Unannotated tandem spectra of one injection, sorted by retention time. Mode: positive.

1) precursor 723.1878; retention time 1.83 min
**MAJOR (25-100%)** 441.0919; 399.0816; 381.0707; 321.0497; 261.0281
**MINOR (0-25%)** 613.4205; 569.6015; 468.9013; 453.0924; 381.6699; 351.0593; 336.8491; 333.0512; 291.0391; 280.3269; 279.0393; 249.0290; 240.0236; 219.0168; 180.0870; 120.0383

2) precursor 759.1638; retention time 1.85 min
**MAJOR (25-100%)** 441.0920; 417.0468; 399.0810; 321.0496; 261.0279
**MINOR (0-25%)** 501.1111; 435.0573; 381.0703; 351.0592; 333.0490; 291.0378; 279.0383

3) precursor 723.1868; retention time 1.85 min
**MAJOR (25-100%)** 441.0912; 399.0795; 381.0692; 321.0501; 261.0278
**MINOR (0-25%)** 641.1119; 556.5611; 533.7209; 291.0409; 279.0392; 72.8924

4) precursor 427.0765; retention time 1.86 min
**MAJOR (25-100%)** 427.0773; 321.0503; 279.0391; 261.0280
**MINOR (0-25%)** 365.8349; 353.0500; 351.0608; 291.0391; 273.0268; 265.0239; 243.0190; 237.0277; 233.0626; 231.0173; 222.0959; 219.0170; 201.0069; 189.0067; 182.9963; 170.9966; 136.0438

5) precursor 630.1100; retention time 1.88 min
**MAJOR (25-100%)** 438.0445; 394.0550; 364.0071; 348.0511; 306.0035
**MINOR (0-25%)** 361.9926; 346.0368; 253.9875; 192.1378; 190.8979; 96.9721; 51.9041

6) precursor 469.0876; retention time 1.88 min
**MAJOR (25-100%)** 441.0911; 423.0809; 405.0703; 295.0335; 277.0232
**MINOR (0-25%)** 387.0583; 345.0491; 337.0815; 337.0438; 319.0341; 317.0544; 313.0439; 285.0497; 267.0392; 249.0270; 231.0174; 213.0065

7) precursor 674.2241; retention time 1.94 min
**MAJOR (25-100%)** 70.0659
**MINOR (0-25%)** 674.2234; 617.1671; 465.1194; 447.1066; 384.1445; 327.0867; 315.0875; 313.0714; 309.0753; 301.0708; 285.0758; 165.0548; 163.0391

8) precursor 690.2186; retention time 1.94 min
**MAJOR (25-100%)** 70.0658
**MINOR (0-25%)** 690.2181; 633.1616; 465.1202; 400.1384; 384.1424; 343.0819; 325.0711; 313.0705; 301.0709; 179.0339; 165.0548

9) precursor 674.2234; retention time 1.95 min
**MAJOR (25-100%)** 70.0658
**MINOR (0-25%)** 674.2240; 617.1664; 465.1218; 447.1098; 384.1440; 327.0861; 325.0716; 315.0862; 313.0709; 301.0702; 285.0757; 165.0548; 163.0391; 139.0390

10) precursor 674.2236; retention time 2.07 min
**MAJOR (25-100%)** 70.0658
**MINOR (0-25%)** 674.2185; 572.2193; 465.1176; 463.6798; 384.1436; 327.0851; 313.0686; 285.0764; 276.0129; 163.0395; 149.9012; 145.8604; 120.1073; 68.8846; 58.0844

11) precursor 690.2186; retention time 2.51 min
**MAJOR (25-100%)** 70.0658
**MINOR (0-25%)** 690.2172; 657.3386; 522.5550; 463.1054; 345.2492; 343.0809; 336.6864; 336.6509; 325.0708; 313.0716; 301.0690; 275.1426; 179.0333; 165.0544; 59.9803

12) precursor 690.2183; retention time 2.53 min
**MAJOR (25-100%)** 70.0658
**MINOR (0-25%)** 690.2164; 633.1600; 606.1083; 463.1008; 343.0798; 325.0715; 313.0718; 179.0346; 167.0520; 165.0552; 163.0396; 142.1154; 52.9017

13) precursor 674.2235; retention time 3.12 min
**MAJOR (25-100%)** 384.1451; 70.0658
**MINOR (0-25%)** 674.2244; 354.0856; 327.0869; 315.0869; 309.0780; 306.1446; 299.0917; 177.0560; 165.0547; 163.0398

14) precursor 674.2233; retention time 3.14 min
**MAJOR (25-100%)** 384.1438; 70.0658
**MINOR (0-25%)** 674.2231; 453.6660; 336.6782; 327.0876; 294.9331; 241.8063; 177.0556; 165.0540; 163.0390; 139.0385; 135.0449; 132.1134; 129.1494; 77.9192

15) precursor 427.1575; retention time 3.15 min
**MAJOR (25-100%)** 427.1594
**MINOR (0-25%)** 409.0912; 352.1143; 287.0555; 275.0575; 265.1481; 265.1031; 166.8926; 156.0866

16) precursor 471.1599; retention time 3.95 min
**MAJOR (25-100%)** 471.1628; 425.1488; 323.1163
**MINOR (0-25%)** 365.1273; 363.7760; 305.1063; 252.0932; 165.0550; 158.9973; 139.0394; 84.8653

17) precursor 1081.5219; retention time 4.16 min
**MAJOR (25-100%)** 361.2008; 343.1904
**MINOR (0-25%)** 541.2650; 379.2112; 331.1902; 325.1797; 315.1955; 301.1798; 299.1645; 283.1687; 95.0860

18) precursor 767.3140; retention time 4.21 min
**MAJOR (25-100%)** 767.3129; 630.2289
**MINOR (0-25%)** 747.2711; 584.2255; 468.1768

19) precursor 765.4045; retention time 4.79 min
**MAJOR (25-100%)** 395.2040; 393.1884
**MINOR (0-25%)** 392.6966; 392.1949; 311.1691

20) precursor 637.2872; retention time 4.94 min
**MAJOR (25-100%)** 607.2775; 589.2652; 470.1938; 452.1821; 444.2141; 426.2050; 305.1130; 181.0974; 164.0704
**MINOR (0-25%)** 619.2714; 571.2532; 543.2585; 482.1915; 468.1754; 450.1628; 438.2027; 424.1863; 398.1699; 333.1071; 331.0894; 313.0833; 307.1272; 289.0815; 287.1038; 263.1021; 261.0867; 248.0913; 191.0813

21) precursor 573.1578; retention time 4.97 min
**MAJOR (25-100%)** 573.1543
**MINOR (0-25%)** 441.7761; 436.1878; 411.1497; 411.0968; 373.4234; 281.8442; 148.1094; 137.9407

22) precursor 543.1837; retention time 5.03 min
**MAJOR (25-100%)** 543.1861
**MINOR (0-25%)** 513.3085; 381.2629; 381.1309; 363.2503; 203.0521

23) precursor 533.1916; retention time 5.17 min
**MAJOR (25-100%)** 487.1845; 291.0386
**MINOR (0-25%)** 397.0658; 373.1513; 355.1453; 337.0463; 309.0490; 277.0234; 249.0281; 231.0175; 170.9966; 143.1875

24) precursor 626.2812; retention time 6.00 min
**MAJOR (25-100%)** 355.1174; 249.0754
**MINOR (0-25%)** 311.1284; 309.1123; 297.1125; 279.1010; 277.0853; 271.0963; 187.0753; 137.0598; 85.0290

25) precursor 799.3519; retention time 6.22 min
**MAJOR (25-100%)** 799.3503
**MINOR (0-25%)** 768.6295; 745.6705; 336.8964; 336.8583; 298.2899; 285.2860; 102.9969

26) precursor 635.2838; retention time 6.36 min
**MAJOR (25-100%)** 635.2825
**MINOR (0-25%)** 509.8556; 440.7216; 382.1394; 336.9092; 326.8939; 254.9382; 215.2167; 90.0667; 80.9008

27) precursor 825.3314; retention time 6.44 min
**MAJOR (25-100%)** 825.3320
**MINOR (0-25%)** 765.2275; 663.2762; 572.1875; 386.0922; 336.8884; 322.1021; 295.3268; 97.9665; 73.1004

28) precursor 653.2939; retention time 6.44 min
**MAJOR (25-100%)** 653.2941
**MINOR (0-25%)** 610.4133; 405.3792; 400.9296; 336.9173; 336.8790; 324.2132; 58.0443

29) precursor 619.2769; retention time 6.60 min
**MAJOR (25-100%)** 619.2748; 482.1909; 452.1801; 434.1711; 261.0875
**MINOR (0-25%)** 589.2659; 571.2557; 464.1837; 398.1712; 343.9005; 336.9167; 336.8801; 330.6993; 301.1190; 155.8944; 122.9804; 90.0175

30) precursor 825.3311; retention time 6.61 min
**MAJOR (25-100%)** 825.3285
**MINOR (0-25%)** 663.2800; 572.1865; 422.5068; 322.1014; 267.2085; 259.7734; 250.1826; 189.0519; 159.1522; 124.8759; 71.9132

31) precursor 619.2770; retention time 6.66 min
**MAJOR (25-100%)** 452.1819; 261.0875
**MINOR (0-25%)** 619.2794; 589.2633; 571.2532; 482.1942; 434.1708; 420.1256; 398.1700; 395.3200; 346.9950; 336.9020; 336.8652; 313.0812; 301.1190; 143.8510

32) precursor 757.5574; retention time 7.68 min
**MAJOR (25-100%)** 184.0733
**MINOR (0-25%)** 757.5567; 185.0769

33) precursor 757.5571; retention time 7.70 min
**MAJOR (25-100%)** 184.0733
**MINOR (0-25%)** 757.5573; 185.0768

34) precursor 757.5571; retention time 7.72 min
**MAJOR (25-100%)** 184.0733
**MINOR (0-25%)** 757.5570; 185.0768

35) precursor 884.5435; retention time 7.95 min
**MAJOR (25-100%)** 884.5438; 605.2391; 545.2184
**MINOR (0-25%)** 866.5266; 852.5168; 608.2576; 607.2551; 606.2465; 594.2793; 593.2753; 579.2620; 574.2208; 573.2120; 562.2580; 548.2365; 547.2336; 546.2232; 534.2236; 533.2172; 530.2313; 517.2237; 506.2297; 474.2040; 473.1966

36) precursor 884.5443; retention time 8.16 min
**MAJOR (25-100%)** 884.5442; 606.2458; 605.2393; 545.2181
**MINOR (0-25%)** 866.5353; 856.5482; 852.5172; 608.2574; 607.2545; 594.2842; 593.2744; 574.2185; 573.2127; 562.2576; 548.2388; 547.2331; 546.2216; 534.2240; 533.2169; 530.2307; 517.2243; 506.2311; 474.2070; 473.1982

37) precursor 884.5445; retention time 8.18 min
**MAJOR (25-100%)** 884.5442; 606.2460; 605.2393; 545.2184
**MINOR (0-25%)** 866.5223; 856.5433; 852.5167; 608.2609; 607.2542; 594.2811; 593.2706; 579.2627; 574.2198; 573.2109; 562.2563; 548.2340; 547.2339; 546.2239; 534.2256; 533.2172; 530.2332; 517.2238; 506.2290; 505.2252; 474.2031; 473.1970

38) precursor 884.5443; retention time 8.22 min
**MAJOR (25-100%)** 884.5446; 606.2460; 605.2393; 545.2180
**MINOR (0-25%)** 866.5195; 856.5457; 852.5194; 608.2573; 607.2544; 594.2774; 593.2726; 579.2612; 574.2219; 573.2134; 562.2568; 548.2373; 547.2335; 546.2246; 534.2248; 533.2168; 530.2308; 517.2233; 506.2320; 474.2058; 473.1943

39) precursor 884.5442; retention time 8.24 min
**MAJOR (25-100%)** 884.5449; 606.2460; 605.2396; 545.2185
**MINOR (0-25%)** 866.5206; 852.5151; 608.2575; 607.2549; 594.2787; 593.2757; 592.2689; 574.2219; 573.2151; 562.2577; 548.2380; 547.2335; 546.2256; 534.2248; 533.2175; 530.2323; 517.2208; 506.2315; 500.2213; 474.2048; 473.1942

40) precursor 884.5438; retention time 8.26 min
**MAJOR (25-100%)** 884.5446; 605.2391; 545.2181
**MINOR (0-25%)** 866.5248; 852.5198; 608.2585; 607.2551; 606.2458; 594.2772; 593.2737; 592.2659; 590.2522; 574.2189; 573.2161; 562.2585; 548.2369; 547.2337; 546.2241; 534.2229; 533.2175; 530.2301; 517.2241; 506.2292; 475.2119; 474.2036; 473.1994

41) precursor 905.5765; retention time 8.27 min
**MAJOR (25-100%)** 905.5764; 627.2800; 626.2715; 567.2598
**MINOR (0-25%)** 887.5572; 625.2640; 609.2662; 608.2626; 595.2548; 566.2459; 539.2529; 538.2565

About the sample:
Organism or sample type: Sequoiadendron giganteum
MS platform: Orbitrap Fusion
Sample: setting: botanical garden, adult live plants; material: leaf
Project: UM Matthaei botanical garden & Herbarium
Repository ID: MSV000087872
